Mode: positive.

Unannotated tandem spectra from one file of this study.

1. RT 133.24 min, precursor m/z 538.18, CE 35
520.99 (589), 519.96 (999), 416.16 (72), 300.75 (223), 299.75 (393), 298.85 (435), 298.13 (51), 283.03 (164), 282.09 (283), 281.05 (301)

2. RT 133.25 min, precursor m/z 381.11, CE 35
380.73 (999), 362.99 (829), 357.79 (517), 352.77 (444), 339.91 (247), 324.94 (287), 308.92 (239), 307.08 (380), 292.82 (252), 291.06 (684)

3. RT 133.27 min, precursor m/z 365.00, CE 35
364.78 (415), 341.88 (175), 321.00 (308), 320.02 (436), 306.11 (183), 290.92 (175), 288.16 (363), 245.00 (166), 212.98 (999), 185.01 (316)

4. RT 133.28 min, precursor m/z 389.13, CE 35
371.32 (999), 370.40 (592), 365.72 (768), 347.98 (560), 344.91 (750), 329.09 (801), 316.91 (617), 316.23 (518), 270.98 (480), 261.08 (779)

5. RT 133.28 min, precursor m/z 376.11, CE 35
376.03 (693), 364.02 (383), 357.92 (839), 352.54 (999), 347.91 (588), 334.02 (410), 331.94 (706), 316.05 (862), 304.02 (680), 288.20 (384)

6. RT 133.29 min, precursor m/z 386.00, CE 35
385.77 (999), 368.13 (797), 367.29 (435), 361.99 (430), 344.08 (420), 342.02 (500), 329.19 (554), 326.35 (577), 325.55 (433), 298.19 (645)

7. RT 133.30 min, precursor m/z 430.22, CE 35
429.85 (171), 411.97 (150), 406.69 (224), 359.73 (999), 358.84 (315), 342.23 (733), 341.02 (253), 340.06 (138), 321.14 (201), 319.01 (163)

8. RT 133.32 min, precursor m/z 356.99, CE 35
357.00 (392), 339.00 (203), 333.70 (223), 316.03 (181), 297.15 (227), 287.03 (999), 285.92 (510), 284.92 (613), 269.04 (337), 268.01 (342)

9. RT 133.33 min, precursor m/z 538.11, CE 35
520.97 (448), 519.94 (999), 416.18 (61), 300.90 (180), 299.80 (370), 298.96 (337), 298.34 (119), 283.10 (145), 282.15 (261), 281.08 (294)

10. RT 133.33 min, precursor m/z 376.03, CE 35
375.72 (577), 358.08 (859), 352.61 (647), 347.97 (716), 333.04 (413), 331.98 (999), 318.27 (347), 316.14 (362), 304.04 (393), 247.98 (388)

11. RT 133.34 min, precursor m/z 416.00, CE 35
415.97 (435), 398.00 (634), 397.05 (330), 392.46 (841), 374.12 (344), 371.40 (482), 345.76 (390), 344.90 (999), 344.13 (701), 287.03 (313)

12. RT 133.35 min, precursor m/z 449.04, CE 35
448.77 (173), 438.02 (139), 433.03 (999), 432.08 (352), 430.81 (235), 425.68 (96), 407.92 (106), 388.74 (81), 362.83 (79), 360.58 (115)

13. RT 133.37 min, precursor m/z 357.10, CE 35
356.85 (528), 339.04 (251), 333.72 (298), 316.04 (160), 297.01 (176), 286.96 (999), 286.00 (260), 284.94 (272), 268.97 (284), 268.34 (139)

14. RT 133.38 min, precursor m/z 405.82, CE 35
405.82 (554), 387.13 (853), 382.74 (415), 381.20 (421), 364.10 (999), 362.11 (785), 333.21 (533), 315.71 (943), 276.91 (413), 260.88 (446)

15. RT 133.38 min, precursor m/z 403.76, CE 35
403.86 (471), 385.97 (999), 384.86 (747), 380.01 (917), 361.88 (480), 343.77 (709), 332.03 (492), 331.08 (598), 330.00 (921), 274.97 (514)

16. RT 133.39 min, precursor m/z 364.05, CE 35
346.84 (174), 345.84 (428), 340.85 (324), 337.82 (148), 336.05 (140), 322.85 (184), 320.00 (999), 318.84 (284), 306.13 (704), 244.14 (147)

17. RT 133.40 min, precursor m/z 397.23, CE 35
378.90 (529), 373.78 (909), 356.19 (628), 355.07 (221), 341.01 (588), 339.77 (479), 322.88 (571), 320.87 (999), 318.93 (235), 310.12 (566)

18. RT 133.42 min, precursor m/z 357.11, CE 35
356.74 (879), 338.96 (392), 333.80 (189), 315.96 (271), 297.11 (267), 287.00 (999), 286.19 (400), 284.90 (220), 269.18 (396), 267.01 (189)

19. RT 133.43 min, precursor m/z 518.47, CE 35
518.81 (415), 503.07 (999), 500.96 (518), 499.79 (599), 494.72 (413), 476.65 (369), 454.96 (354), 446.06 (441), 441.99 (775), 428.16 (455)

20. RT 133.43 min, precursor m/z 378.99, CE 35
378.90 (442), 361.12 (482), 355.75 (313), 336.59 (334), 334.99 (342), 334.03 (472), 323.00 (999), 322.05 (716), 319.11 (470), 266.27 (317)

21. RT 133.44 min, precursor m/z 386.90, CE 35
386.92 (999), 369.08 (489), 368.11 (495), 363.14 (322), 342.64 (473), 329.08 (520), 327.17 (864), 315.08 (360), 314.01 (396), 269.91 (405)

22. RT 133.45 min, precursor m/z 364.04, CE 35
363.71 (324), 346.19 (351), 340.88 (272), 335.76 (269), 319.99 (999), 318.76 (410), 307.24 (252), 306.10 (687), 291.94 (222), 246.99 (232)

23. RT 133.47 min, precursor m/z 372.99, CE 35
372.68 (233), 357.07 (999), 355.96 (688), 354.65 (154), 298.99 (79), 260.07 (214), 259.00 (161), 241.79 (129), 146.82 (138), 128.95 (111)

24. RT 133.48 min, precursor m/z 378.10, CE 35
377.99 (159), 359.93 (240), 334.00 (882), 332.83 (158), 322.12 (999), 304.19 (183), 288.07 (148), 272.07 (174), 265.90 (360), 248.06 (176)

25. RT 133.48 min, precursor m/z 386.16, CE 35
385.83 (999), 367.98 (434), 362.76 (574), 341.88 (287), 328.93 (501), 327.97 (289), 327.09 (274), 326.22 (445), 298.22 (278), 270.09 (353)

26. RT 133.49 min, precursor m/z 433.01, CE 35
432.71 (157), 415.19 (241), 409.74 (297), 391.82 (219), 361.18 (178), 359.78 (256), 323.03 (923), 321.02 (999), 210.99 (230), 208.92 (153)

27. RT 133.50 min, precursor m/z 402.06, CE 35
401.77 (867), 383.58 (552), 378.86 (999), 360.09 (532), 342.07 (687), 341.07 (401), 330.04 (483), 315.99 (443), 310.25 (572), 274.09 (531)

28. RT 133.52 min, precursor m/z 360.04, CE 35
359.78 (778), 341.95 (705), 336.93 (999), 318.89 (589), 317.94 (421), 316.08 (864), 300.04 (607), 288.04 (487), 286.09 (495), 244.00 (772)

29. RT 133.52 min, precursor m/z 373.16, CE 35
364.11 (58), 357.15 (999), 354.97 (111), 349.61 (56), 332.01 (49), 329.16 (41), 316.70 (33), 313.07 (43), 260.07 (78), 258.94 (58)

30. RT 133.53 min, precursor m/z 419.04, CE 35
409.37 (426), 395.47 (999), 378.10 (410), 375.81 (445), 374.90 (474), 358.00 (811), 357.11 (416), 344.58 (543), 329.71 (716), 289.86 (605)

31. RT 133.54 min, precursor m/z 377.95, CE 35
360.17 (553), 359.30 (313), 336.90 (257), 335.14 (247), 334.03 (791), 322.06 (999), 318.22 (295), 305.84 (300), 265.98 (250), 248.02 (256)

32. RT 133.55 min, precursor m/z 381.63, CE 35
381.96 (554), 363.91 (417), 362.96 (954), 357.78 (595), 352.84 (622), 340.09 (938), 324.87 (495), 292.89 (422), 291.09 (999), 176.84 (390)

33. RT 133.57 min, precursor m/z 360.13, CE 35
359.74 (643), 342.05 (840), 336.68 (999), 318.96 (579), 316.01 (768), 303.97 (356), 300.08 (755), 287.84 (438), 285.85 (496), 244.02 (619)

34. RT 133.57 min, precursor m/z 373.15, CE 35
363.77 (43), 357.03 (999), 355.04 (80), 349.74 (67), 331.98 (39), 328.81 (39), 298.97 (34), 259.96 (57), 258.99 (63), 186.95 (35)

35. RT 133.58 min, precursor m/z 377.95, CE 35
359.75 (389), 354.83 (399), 334.12 (906), 333.16 (471), 321.99 (999), 318.95 (258), 318.20 (398), 304.11 (318), 301.16 (290), 265.98 (259)

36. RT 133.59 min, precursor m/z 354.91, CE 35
354.80 (79), 339.13 (63), 336.99 (45), 331.72 (60), 313.96 (38), 310.89 (52), 284.90 (999), 268.97 (58), 267.03 (247), 264.01 (42)

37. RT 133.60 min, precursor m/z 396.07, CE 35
377.66 (130), 372.76 (99), 355.10 (107), 354.12 (345), 339.89 (761), 339.23 (164), 336.06 (125), 321.80 (999), 277.97 (665), 148.82 (128)

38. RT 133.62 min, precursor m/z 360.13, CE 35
359.95 (654), 342.09 (489), 336.86 (774), 318.94 (516), 315.99 (999), 303.87 (469), 300.05 (795), 288.03 (301), 286.01 (519), 243.88 (369)

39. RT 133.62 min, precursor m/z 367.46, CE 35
348.98 (744), 343.83 (358), 343.20 (287), 338.88 (232), 326.06 (999), 324.96 (230), 324.02 (241), 322.90 (268), 294.20 (288), 279.87 (263)

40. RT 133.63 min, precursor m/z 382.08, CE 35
381.75 (928), 371.05 (417), 369.83 (368), 364.09 (866), 358.50 (807), 340.77 (707), 338.11 (527), 322.08 (337), 176.94 (999), 148.96 (736)

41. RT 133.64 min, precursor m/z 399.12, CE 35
381.24 (592), 380.48 (351), 375.71 (496), 358.19 (492), 357.59 (380), 356.66 (486), 324.88 (380), 323.00 (999), 320.92 (670), 254.93 (876)

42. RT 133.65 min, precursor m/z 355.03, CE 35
354.84 (85), 344.59 (35), 339.07 (59), 336.92 (58), 331.84 (76), 310.78 (39), 284.91 (999), 268.96 (93), 266.85 (200)

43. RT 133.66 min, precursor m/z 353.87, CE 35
353.49 (999), 341.92 (378), 338.63 (363), 336.11 (871), 335.36 (446), 330.93 (258), 312.02 (333), 283.21 (421), 281.95 (462), 264.06 (532)

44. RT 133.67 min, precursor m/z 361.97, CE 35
361.69 (517), 343.92 (461), 319.90 (607), 318.02 (999), 317.08 (375), 304.11 (360), 302.07 (547), 290.01 (271), 287.96 (235), 245.02 (303)

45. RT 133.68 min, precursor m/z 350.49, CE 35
331.86 (899), 326.82 (999), 321.93 (363), 308.88 (350), 305.96 (362), 290.09 (390), 275.90 (422), 275.08 (346), 273.38 (379), 259.96 (261)

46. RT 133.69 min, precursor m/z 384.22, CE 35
383.92 (962), 371.77 (395), 365.92 (999), 361.01 (288), 355.77 (198), 342.96 (229), 340.31 (215), 339.51 (326), 324.06 (491), 293.95 (200)

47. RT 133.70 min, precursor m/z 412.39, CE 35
396.97 (432), 394.86 (251), 393.95 (753), 388.77 (302), 385.75 (561), 370.96 (480), 369.87 (269), 368.87 (952), 367.89 (999), 322.83 (440)

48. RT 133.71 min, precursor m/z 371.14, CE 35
370.78 (32), 355.04 (999), 258.93 (41)

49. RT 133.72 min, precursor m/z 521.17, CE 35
504.96 (999), 503.86 (521), 300.80 (576), 299.81 (450), 298.90 (532), 298.29 (112), 283.08 (270), 282.15 (290), 281.08 (320), 220.96 (38)

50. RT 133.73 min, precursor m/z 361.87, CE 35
361.87 (899), 344.04 (540), 343.09 (662), 319.90 (735), 318.92 (635), 317.95 (999), 316.92 (538), 302.09 (498), 300.94 (488), 289.86 (663)

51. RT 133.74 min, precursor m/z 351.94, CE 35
351.87 (233), 334.17 (573), 333.28 (195), 328.91 (159), 323.93 (180), 310.02 (260), 307.99 (221), 294.19 (142), 291.68 (242), 282.13 (999)

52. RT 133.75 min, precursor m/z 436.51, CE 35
418.23 (999), 412.58 (430), 394.87 (428), 393.85 (363), 363.63 (458), 361.94 (267), 346.88 (308), 346.01 (798), 332.81 (291), 324.87 (342)

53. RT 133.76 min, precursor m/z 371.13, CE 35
370.76 (37), 355.07 (999), 259.09 (31)

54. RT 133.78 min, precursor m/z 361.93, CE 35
361.95 (534), 343.43 (515), 319.93 (351), 318.96 (526), 317.93 (999), 317.02 (372), 304.15 (374), 301.99 (573), 289.81 (447), 287.99 (390)

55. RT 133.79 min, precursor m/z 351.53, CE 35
332.99 (474), 327.67 (999), 322.86 (366), 310.01 (780), 307.86 (295), 306.85 (298), 291.06 (299), 282.17 (839), 276.99 (273), 274.88 (518)

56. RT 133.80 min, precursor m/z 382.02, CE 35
381.94 (999), 364.00 (831), 358.80 (595), 341.10 (397), 339.31 (496), 337.82 (449), 322.08 (402), 292.15 (443), 177.01 (817), 148.98 (539)

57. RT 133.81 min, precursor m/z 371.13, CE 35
355.14 (999), 353.10 (39), 258.99 (37)

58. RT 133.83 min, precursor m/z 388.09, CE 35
387.98 (557), 369.81 (744), 364.58 (999), 346.76 (411), 346.12 (263), 344.16 (266), 331.86 (272), 328.04 (601), 317.99 (262), 315.99 (877)

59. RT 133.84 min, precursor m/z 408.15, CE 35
396.00 (119), 389.91 (380), 384.24 (184), 379.90 (147), 366.97 (117), 336.81 (260), 335.33 (320), 333.96 (232), 318.83 (518), 317.92 (999)

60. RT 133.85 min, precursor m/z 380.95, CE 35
380.84 (999), 371.35 (398), 362.75 (813), 357.84 (308), 356.63 (338), 339.18 (343), 336.14 (298), 325.04 (386), 322.24 (321), 291.12 (325)

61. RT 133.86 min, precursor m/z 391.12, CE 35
373.10 (80), 368.05 (87), 350.05 (90), 331.09 (77), 318.98 (98), 318.04 (132), 279.03 (259), 260.84 (104), 166.92 (256), 148.89 (999)

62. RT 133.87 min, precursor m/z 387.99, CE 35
387.94 (465), 370.08 (567), 364.88 (732), 346.85 (630), 345.45 (428), 344.05 (771), 328.14 (999), 316.05 (842), 271.24 (497), 259.02 (479)

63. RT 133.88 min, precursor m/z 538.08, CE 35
520.91 (543), 520.07 (999), 519.45 (123), 416.26 (85), 300.78 (192), 299.75 (432), 298.85 (430), 283.01 (121), 282.14 (295), 281.03 (331)

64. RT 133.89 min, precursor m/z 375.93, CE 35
359.09 (817), 358.03 (999), 348.01 (502), 334.98 (404), 331.90 (599), 318.15 (415), 316.07 (478), 304.07 (526), 287.93 (435), 248.00 (421)

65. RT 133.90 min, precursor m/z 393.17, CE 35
392.81 (636), 374.93 (397), 369.81 (296), 337.00 (627), 333.07 (529), 318.81 (462), 302.81 (283), 280.07 (280), 149.94 (492), 148.82 (999)

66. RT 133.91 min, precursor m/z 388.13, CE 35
387.82 (847), 370.08 (762), 364.87 (797), 347.12 (328), 346.09 (616), 344.88 (249), 343.92 (519), 327.95 (999), 315.95 (723), 313.98 (222)

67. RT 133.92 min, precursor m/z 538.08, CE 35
521.02 (390), 519.96 (999), 416.20 (77), 300.91 (191), 299.88 (290), 299.02 (482), 298.20 (83), 283.09 (130), 282.15 (267), 281.06 (265)

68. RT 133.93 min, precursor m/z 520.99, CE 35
505.05 (124), 503.95 (999), 416.18 (58), 300.83 (65), 299.72 (581), 298.70 (551), 283.16 (46), 282.09 (259), 281.16 (270)

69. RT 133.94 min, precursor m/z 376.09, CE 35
375.99 (632), 358.05 (999), 347.81 (325), 334.88 (330), 333.02 (326), 331.85 (462), 316.04 (487), 312.09 (308), 303.84 (375), 288.05 (312)

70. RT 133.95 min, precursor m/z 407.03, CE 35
406.81 (469), 389.02 (951), 383.93 (397), 365.12 (323), 348.06 (450), 346.13 (557), 335.48 (457), 330.40 (309), 317.84 (999), 316.86 (659)

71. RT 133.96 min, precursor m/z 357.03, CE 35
356.84 (692), 338.82 (389), 333.74 (145), 329.09 (124), 315.92 (210), 297.01 (225), 286.96 (999), 286.08 (416), 285.02 (304), 268.97 (369)

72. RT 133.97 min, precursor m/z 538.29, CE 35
520.94 (999), 520.10 (300), 417.23 (98), 300.91 (409), 299.90 (313), 298.80 (383), 298.14 (49), 283.08 (267), 282.21 (198), 281.09 (248)

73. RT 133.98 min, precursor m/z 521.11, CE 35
505.07 (719), 504.03 (999), 502.84 (76), 300.80 (362), 299.70 (573), 298.87 (719), 298.25 (176), 282.96 (234), 282.06 (374), 281.06 (369)

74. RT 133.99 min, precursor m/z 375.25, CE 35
359.13 (999), 357.04 (689), 351.80 (613), 333.88 (669), 331.92 (325), 331.05 (475), 316.34 (418), 303.05 (403), 301.03 (344), 299.08 (386)

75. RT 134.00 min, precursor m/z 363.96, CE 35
346.06 (320), 339.93 (212), 335.98 (280), 321.05 (296), 319.91 (999), 318.92 (291), 306.14 (868), 290.03 (192), 247.98 (161), 244.04 (217)

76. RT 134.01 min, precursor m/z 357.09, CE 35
356.78 (697), 338.86 (247), 333.44 (207), 316.00 (199), 297.04 (235), 287.08 (999), 286.00 (233), 285.08 (267), 269.04 (366), 266.98 (130)

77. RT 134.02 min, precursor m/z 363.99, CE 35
363.90 (310), 345.98 (328), 345.15 (221), 340.87 (165), 320.02 (999), 318.71 (175), 306.23 (444), 305.52 (193), 248.13 (175), 246.86 (343)

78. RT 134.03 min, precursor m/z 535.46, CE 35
535.86 (279), 535.26 (163), 518.81 (478), 517.85 (351), 516.93 (999), 492.80 (141), 491.96 (153), 468.79 (164), 463.00 (230), 459.96 (304)

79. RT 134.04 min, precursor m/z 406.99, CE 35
407.14 (387), 388.88 (333), 362.09 (376), 350.74 (316), 346.09 (712), 335.79 (347), 335.00 (342), 330.10 (381), 317.92 (999), 317.08 (422)

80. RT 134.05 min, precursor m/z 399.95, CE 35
399.72 (556), 390.51 (433), 382.17 (335), 381.31 (501), 359.11 (231), 358.11 (321), 355.36 (245), 340.13 (268), 272.91 (349), 254.94 (999)

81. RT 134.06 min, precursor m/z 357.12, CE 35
356.76 (794), 338.91 (323), 333.80 (135), 315.90 (251), 297.01 (322), 286.90 (999), 286.22 (268), 285.00 (237), 283.00 (122), 269.02 (335)

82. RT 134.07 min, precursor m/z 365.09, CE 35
289.36 (40), 288.30 (386), 281.22 (88), 214.19 (84), 213.02 (999), 186.13 (34), 185.03 (430)

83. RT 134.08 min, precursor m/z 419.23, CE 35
400.61 (335), 395.78 (674), 390.85 (342), 377.86 (850), 376.18 (640), 374.81 (397), 359.18 (347), 328.84 (362), 301.00 (343), 274.80 (999)

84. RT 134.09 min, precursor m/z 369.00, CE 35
369.00 (354), 358.70 (280), 350.80 (999), 346.00 (484), 345.35 (564), 340.93 (338), 327.05 (911), 324.65 (447), 298.92 (468), 148.82 (295)

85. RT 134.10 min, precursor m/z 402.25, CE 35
402.03 (419), 383.95 (840), 378.84 (999), 360.99 (443), 360.00 (384), 358.04 (527), 343.49 (325), 342.09 (396), 329.96 (373), 273.96 (379)

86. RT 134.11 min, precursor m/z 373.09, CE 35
363.96 (139), 363.18 (85), 357.10 (999), 356.07 (64), 354.98 (98), 349.74 (72), 260.08 (115), 258.96 (83), 213.05 (59), 128.91 (72)

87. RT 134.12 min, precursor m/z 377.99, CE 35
377.86 (333), 360.18 (388), 333.96 (862), 332.88 (441), 322.06 (999), 319.22 (300), 305.52 (236), 301.33 (353), 265.85 (335), 247.91 (295)

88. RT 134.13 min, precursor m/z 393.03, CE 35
392.86 (270), 374.89 (247), 369.71 (157), 288.32 (244), 280.02 (319), 279.01 (210), 261.44 (225), 166.99 (172), 149.96 (436), 148.90 (999)

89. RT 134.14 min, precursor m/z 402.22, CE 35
384.96 (320), 383.90 (999), 378.82 (964), 360.98 (424), 360.22 (363), 357.92 (304), 341.87 (297), 331.21 (289), 330.18 (402), 286.05 (280)

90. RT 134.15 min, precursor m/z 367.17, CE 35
366.84 (999), 351.14 (474), 349.50 (695), 343.93 (738), 338.76 (628), 325.99 (970), 322.88 (543), 306.91 (723), 294.96 (533), 293.01 (760)

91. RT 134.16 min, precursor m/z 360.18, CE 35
359.84 (999), 341.97 (648), 336.78 (997), 318.98 (648), 316.04 (820), 300.01 (500), 288.09 (478), 285.70 (458), 269.96 (318), 243.92 (551)

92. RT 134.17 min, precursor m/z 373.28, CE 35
363.81 (34), 357.14 (999), 356.05 (43), 354.84 (39), 349.86 (38), 331.97 (32), 313.10 (30), 186.82 (32)

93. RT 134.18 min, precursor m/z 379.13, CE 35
378.76 (576), 361.10 (347), 355.76 (325), 337.94 (228), 336.80 (198), 335.76 (255), 334.88 (344), 322.99 (999), 303.08 (188), 266.99 (353)

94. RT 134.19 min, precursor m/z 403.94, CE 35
403.63 (596), 386.08 (999), 380.64 (541), 344.11 (688), 342.88 (516), 332.04 (519), 331.14 (650), 330.08 (957), 327.91 (551), 275.02 (562)

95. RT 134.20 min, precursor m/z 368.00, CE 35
367.89 (641), 362.87 (242), 349.81 (999), 344.79 (496), 323.91 (260), 312.04 (402), 293.85 (280), 250.00 (320), 176.87 (496), 148.91 (331)

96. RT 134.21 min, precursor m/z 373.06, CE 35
363.46 (57), 357.14 (999), 356.27 (155), 354.99 (81), 349.64 (59), 260.08 (130), 259.06 (128), 241.96 (56), 146.97 (69), 128.92 (59)

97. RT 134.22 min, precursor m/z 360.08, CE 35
359.87 (585), 342.10 (586), 336.76 (999), 319.03 (550), 316.04 (517), 302.03 (291), 300.00 (744), 287.92 (462), 286.00 (575), 244.02 (402)

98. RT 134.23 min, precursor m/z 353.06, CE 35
352.82 (415), 334.82 (260), 329.83 (455), 326.67 (107), 311.90 (224), 310.81 (159), 308.86 (173), 283.25 (205), 282.23 (999), 281.23 (127)

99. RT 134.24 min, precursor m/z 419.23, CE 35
418.85 (810), 404.32 (297), 400.83 (848), 395.74 (999), 376.86 (341), 375.01 (403), 362.90 (302), 359.03 (534), 343.18 (320), 274.69 (394)

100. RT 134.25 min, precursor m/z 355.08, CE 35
354.80 (108), 339.10 (64), 336.86 (58), 331.83 (75), 313.95 (60), 310.78 (53), 284.86 (999), 268.91 (94), 267.09 (294)
